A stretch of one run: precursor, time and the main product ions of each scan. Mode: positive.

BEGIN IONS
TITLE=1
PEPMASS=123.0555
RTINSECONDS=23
51.0241 1
53.0405 5
78.0326 14
79.0402 1
80.0482 37
96.0421 2
106.0260 3
123.0519 100
END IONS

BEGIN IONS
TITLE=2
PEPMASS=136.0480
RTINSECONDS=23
65.0394 8
77.0385 6
109.0119 26
136.0467 100
END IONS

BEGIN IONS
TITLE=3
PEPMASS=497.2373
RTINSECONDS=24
136.9397 70
218.9427 55
234.9169 34
300.9459 22
316.9204 76
317.0439 4
332.8944 17
398.9250 28
414.8979 6
497.2363 100
END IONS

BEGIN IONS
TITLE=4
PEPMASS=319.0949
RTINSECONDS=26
94.9309 2
136.9398 23
138.9380 33
218.9433 10
220.9017 3
220.9408 18
234.9182 4
236.9152 9
274.9094 3
319.0976 100
END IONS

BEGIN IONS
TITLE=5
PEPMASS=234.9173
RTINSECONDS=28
136.9392 100
234.9158 25
END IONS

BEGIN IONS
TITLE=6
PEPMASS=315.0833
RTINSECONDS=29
59.0614 8
150.9779 2
233.0906 2
241.1018 2
255.1143 3
265.1817 2
283.0985 2
297.2056 2
299.1104 2
315.0852 100
END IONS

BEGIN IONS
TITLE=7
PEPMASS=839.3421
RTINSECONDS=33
425.1370 40
453.1681 100
839.3445 14
END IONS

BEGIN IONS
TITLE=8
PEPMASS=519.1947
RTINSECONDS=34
437.1944 100
459.1779 4
519.1937 20
END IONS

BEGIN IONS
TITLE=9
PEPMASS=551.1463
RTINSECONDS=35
453.1678 100
551.1409 16
END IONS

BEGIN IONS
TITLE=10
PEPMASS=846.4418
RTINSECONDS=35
119.0848 13
135.0798 5
281.1380 12
295.1177 4
397.2017 4
415.2111 100
432.2379 56
846.4428 22
END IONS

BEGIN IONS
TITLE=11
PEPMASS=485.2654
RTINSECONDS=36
71.0620 28
283.1722 1
284.1796 2
425.1190 1
468.3657 1
483.7148 1
485.2588 100
END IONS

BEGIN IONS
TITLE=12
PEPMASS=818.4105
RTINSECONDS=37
119.0851 9
281.1383 5
387.1819 27
404.2074 19
415.2127 100
432.2391 60
818.4124 36
END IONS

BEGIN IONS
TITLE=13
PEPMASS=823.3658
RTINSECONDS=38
409.1614 22
437.1936 100
453.1683 3
823.3684 43
END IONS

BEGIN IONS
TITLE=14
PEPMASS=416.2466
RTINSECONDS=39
119.0854 100
120.0885 55
135.0799 10
136.0833 6
282.1426 4
END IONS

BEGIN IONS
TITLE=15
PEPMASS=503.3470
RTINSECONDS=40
88.1127 100
89.1159 23
119.0854 4
415.2118 8
416.2142 3
END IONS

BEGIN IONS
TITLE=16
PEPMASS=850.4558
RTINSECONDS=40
415.2120 36
416.2146 67
417.2181 100
418.2208 63
419.2195 24
433.2410 33
434.2415 51
435.2465 43
437.1920 34
850.4553 90
END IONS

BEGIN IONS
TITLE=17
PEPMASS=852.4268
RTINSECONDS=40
437.1935 100
438.1979 96
END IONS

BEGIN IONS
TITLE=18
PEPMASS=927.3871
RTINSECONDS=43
453.1628 9
513.1808 100
867.3617 34
927.3864 67
END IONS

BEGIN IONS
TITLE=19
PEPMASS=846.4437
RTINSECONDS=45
119.0851 10
135.0798 3
281.1383 9
415.2113 100
432.2381 40
846.4440 18
END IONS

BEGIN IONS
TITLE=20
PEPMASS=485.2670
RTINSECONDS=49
71.0615 28
88.1127 7
89.1173 1
425.1588 1
468.2435 1
485.2675 100
END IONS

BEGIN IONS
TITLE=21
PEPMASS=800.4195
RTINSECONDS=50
119.0849 9
281.1406 5
313.1204 8
369.1834 45
386.2103 31
415.2122 100
432.2388 32
800.4159 45
END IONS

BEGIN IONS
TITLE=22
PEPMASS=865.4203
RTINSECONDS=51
437.1937 22
451.2085 100
453.1648 14
865.4146 47
END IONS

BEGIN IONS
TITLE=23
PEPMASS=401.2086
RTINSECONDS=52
59.0622 58
341.0976 5
345.1369 2
384.2854 3
401.2082 100
END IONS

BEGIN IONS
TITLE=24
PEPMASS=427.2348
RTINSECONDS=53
59.0625 19
119.0851 2
325.1174 1
367.2331 1
409.3322 1
410.3227 3
427.2361 100
END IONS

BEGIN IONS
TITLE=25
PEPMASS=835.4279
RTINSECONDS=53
421.2158 100
437.1925 66
END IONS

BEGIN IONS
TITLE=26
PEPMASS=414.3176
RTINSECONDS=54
107.0856 5
119.0855 76
133.0641 7
135.0804 17
207.1007 5
217.1229 5
247.1339 4
263.1273 29
397.2019 100
414.3219 51
END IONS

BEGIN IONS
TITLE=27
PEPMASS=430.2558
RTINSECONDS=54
88.1122 96
115.0745 28
133.0641 40
251.1271 9
263.1264 15
279.1223 37
370.1991 10
413.1956 55
413.2247 18
430.2581 100
END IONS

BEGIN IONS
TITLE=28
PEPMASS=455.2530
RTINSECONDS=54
59.0627 25
119.0874 1
453.7135 1
455.2554 100
END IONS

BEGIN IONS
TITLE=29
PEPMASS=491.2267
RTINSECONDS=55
59.0627 12
409.1864 1
414.1956 1
431.2592 1
432.2248 1
435.1666 1
456.3488 1
473.2914 2
489.7171 1
491.2327 100
END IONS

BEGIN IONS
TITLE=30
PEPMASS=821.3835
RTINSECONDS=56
407.1842 89
437.1948 100
453.1690 6
479.2397 7
821.3841 80
END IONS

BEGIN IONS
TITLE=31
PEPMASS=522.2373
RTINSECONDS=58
105.0710 3
260.9931 4
337.0250 7
393.0862 35
449.1497 100
505.2193 28
522.2433 33
END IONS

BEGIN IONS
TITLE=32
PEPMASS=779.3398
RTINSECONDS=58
365.1369 62
437.1920 100
779.3411 36
END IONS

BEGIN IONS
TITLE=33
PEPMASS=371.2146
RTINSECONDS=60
59.0625 100
175.0144 3
185.1327 6
268.2633 4
315.1386 8
END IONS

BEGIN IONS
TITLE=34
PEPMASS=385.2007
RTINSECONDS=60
59.0625 5
133.0645 100
235.1344 9
251.1286 54
367.1890 3
385.2007 28
END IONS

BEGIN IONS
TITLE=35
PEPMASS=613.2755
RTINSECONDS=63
301.1393 16
335.1264 100
596.1654 3
613.2817 15
END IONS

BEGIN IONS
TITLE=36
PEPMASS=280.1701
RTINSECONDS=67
121.0280 4
122.0314 3
149.0224 100
150.0259 99
205.0848 6
206.0887 18
END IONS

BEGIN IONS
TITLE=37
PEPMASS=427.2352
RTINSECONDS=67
59.0622 20
88.1098 1
119.0848 3
267.1681 1
267.1888 1
293.1502 3
367.1969 2
391.2865 1
395.2498 1
427.2362 100
END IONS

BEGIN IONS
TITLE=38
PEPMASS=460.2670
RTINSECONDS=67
119.0866 21
133.0628 10
135.0822 12
231.0998 9
249.1089 10
415.2120 51
419.1841 69
425.3101 10
443.3242 8
460.2684 100
END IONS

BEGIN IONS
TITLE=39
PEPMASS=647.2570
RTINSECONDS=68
184.0755 4
262.0547 7
275.2802 4
335.1252 100
335.2140 4
549.2776 6
586.1948 31
587.2158 5
587.2389 5
590.3109 5
END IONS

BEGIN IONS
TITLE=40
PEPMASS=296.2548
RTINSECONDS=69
121.0288 3
149.0226 100
205.0859 16
279.1595 24
296.2559 13
END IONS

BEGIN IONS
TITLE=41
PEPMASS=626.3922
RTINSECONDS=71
184.0733 30
550.3286 4
568.3400 100
626.3939 18
END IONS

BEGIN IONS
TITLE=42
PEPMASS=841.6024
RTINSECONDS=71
184.0730 11
568.3413 100
841.6071 16
END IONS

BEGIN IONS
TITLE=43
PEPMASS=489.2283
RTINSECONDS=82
59.0631 22
105.0723 2
119.0870 5
120.0907 3
369.1737 2
415.2087 2
416.2224 9
431.1831 2
472.2767 16
489.2253 100
END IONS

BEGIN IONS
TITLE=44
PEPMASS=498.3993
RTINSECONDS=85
89.0606 6
184.0734 49
185.0750 29
186.0790 20
327.2015 18
372.9669 7
480.3352 10
481.3681 27
481.3915 13
498.3991 100
END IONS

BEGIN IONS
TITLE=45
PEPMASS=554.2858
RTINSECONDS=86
184.0736 5
413.2693 100
496.3396 15
554.2874 95
END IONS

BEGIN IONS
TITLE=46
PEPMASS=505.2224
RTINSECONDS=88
59.0620 18
363.2889 2
364.2801 2
364.3071 2
385.1319 2
423.1819 4
425.3665 2
488.2814 3
488.3588 4
505.2193 100
END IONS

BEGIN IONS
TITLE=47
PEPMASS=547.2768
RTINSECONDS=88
59.0635 11
119.0874 5
184.0721 66
185.0745 16
292.2361 3
383.1370 4
487.0923 2
529.3502 8
530.3752 11
547.2794 100
END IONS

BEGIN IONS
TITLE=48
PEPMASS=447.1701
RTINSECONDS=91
177.0381 2
223.0508 4
259.0097 4
267.1653 23
279.1101 2
327.1844 13
387.1117 2
387.2183 4
391.1020 10
447.1705 100
END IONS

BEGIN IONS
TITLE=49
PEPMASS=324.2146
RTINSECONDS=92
149.0235 43
205.0860 28
279.1603 37
279.1823 10
289.1555 12
289.2058 22
306.2166 8
307.2355 21
307.2788 16
324.2135 100
END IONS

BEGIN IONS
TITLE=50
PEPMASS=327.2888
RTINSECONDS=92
98.9842 28
119.0869 17
133.0983 10
135.1119 13
152.0595 16
215.0223 15
250.9993 20
267.1617 100
295.2495 14
309.2531 20
END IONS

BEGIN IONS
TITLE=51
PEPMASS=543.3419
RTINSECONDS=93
59.0628 7
425.1485 3
425.1601 3
440.2075 2
456.3091 1
484.2605 6
484.2747 1
518.3214 4
526.3924 3
543.3354 100
END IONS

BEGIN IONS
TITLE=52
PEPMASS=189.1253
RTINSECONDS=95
77.0418 7
79.0558 12
103.0553 5
105.0689 18
133.0628 79
189.1291 100
END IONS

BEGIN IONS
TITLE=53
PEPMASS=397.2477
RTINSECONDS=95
59.0633 40
119.0802 6
129.0617 5
133.0650 9
333.2519 11
365.2894 8
379.2942 21
379.3345 7
380.2560 6
397.2464 100
END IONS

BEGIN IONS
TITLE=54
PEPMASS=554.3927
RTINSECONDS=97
184.0728 11
478.3258 7
496.3393 100
554.3920 15
END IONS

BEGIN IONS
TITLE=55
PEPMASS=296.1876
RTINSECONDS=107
149.0230 100
205.0860 22
279.1606 23
END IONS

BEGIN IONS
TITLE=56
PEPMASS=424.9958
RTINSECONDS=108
89.0607 20
133.0880 27
195.1233 12
239.1503 100
240.1531 46
383.1871 9
407.3409 53
408.2421 9
408.3386 47
408.3606 8
END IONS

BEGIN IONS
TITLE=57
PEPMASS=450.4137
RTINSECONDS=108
59.0623 24
88.1126 96
369.2587 18
377.0902 13
391.2285 13
391.2797 63
433.1604 56
433.2035 19
433.2960 17
450.4188 100
END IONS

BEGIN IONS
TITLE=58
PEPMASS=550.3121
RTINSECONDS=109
59.0624 14
119.0860 25
133.0644 10
184.0736 28
237.1615 16
297.1274 13
413.1965 9
435.1581 8
491.2439 9
533.2917 100
END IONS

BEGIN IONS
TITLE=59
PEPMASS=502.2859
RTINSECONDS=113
104.1079 7
339.2900 15
379.2738 8
441.2402 24
443.2520 100
459.2487 94
461.2263 9
485.2896 9
485.3391 14
485.3658 6
END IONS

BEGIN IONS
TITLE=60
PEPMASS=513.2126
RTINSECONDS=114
184.0736 4
186.0762 4
383.2719 6
457.1511 100
495.3551 3
513.2139 42
END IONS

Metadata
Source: Mus musculus
Sample: material: tibialis anterior skeletal muscle; genotype: wild type; method: positive mode
Title: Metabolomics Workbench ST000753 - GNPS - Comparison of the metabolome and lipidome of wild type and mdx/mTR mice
